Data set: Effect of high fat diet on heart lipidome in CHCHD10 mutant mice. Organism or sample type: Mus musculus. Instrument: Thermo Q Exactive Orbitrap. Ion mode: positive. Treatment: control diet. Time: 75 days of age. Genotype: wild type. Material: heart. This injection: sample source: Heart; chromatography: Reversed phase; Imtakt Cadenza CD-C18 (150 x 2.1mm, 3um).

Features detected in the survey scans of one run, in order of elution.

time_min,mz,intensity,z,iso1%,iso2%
6.56,462.297,1.6e6,1,26,-
6.56,339.289,1.5e6,1,24,-
6.56,524.272,1.3e6,-,-,-
6.56,586.327,4.5e5,1,46,-
6.56,1003.570,4.5e5,-,-,-
6.56,569.342,3.2e5,-,-,-
6.58,510.355,5.6e6,-,-,-
6.58,981.629,7.5e5,1,51,-
6.58,959.644,7.1e5,1,67,-
6.58,1001.697,6.2e5,1,53,-
6.58,988.673,3.4e5,1,50,-
6.59,518.300,3.6e6,1,24,-
6.59,959.685,1.0e6,1,56,-
6.59,1087.679,7.4e5,1,72,20
6.59,975.677,7.3e5,1,56,-
6.59,1109.661,6.8e5,1,60,20
6.59,512.361,3.5e5,-,-,-
6.61,1102.613,1.3e6,1,61,-
6.61,1080.634,1.3e6,1,58,20
6.61,312.362,1.2e6,1,26,-
6.61,533.361,3.8e5,-,-,-
6.61,1124.595,3.7e5,1,55,-
6.61,1118.584,3.4e5,-,-,-
6.61,555.343,3.3e5,-,-,-
6.63,341.304,2.4e6,1,20,-
6.63,536.370,2.1e6,1,32,-
6.63,639.287,6.4e5,1,27,-
6.63,565.313,6.0e5,1,47,-
6.63,741.478,3.4e5,-,-,-
6.65,623.316,5.2e6,1,28,7
6.65,714.468,4.9e6,1,47,12
6.65,742.500,1.4e6,1,52,12
6.65,735.397,9.8e5,1,44,11
6.65,719.423,9.3e5,1,59,-
6.65,424.363,6.0e5,-,-,-
6.65,646.390,3.8e5,-,-,-
6.67,645.298,1.1e6,1,39,-
6.67,695.358,7.0e5,-,-,-
6.67,1061.563,5.9e5,1,63,-
6.67,658.509,3.8e5,1,35,-
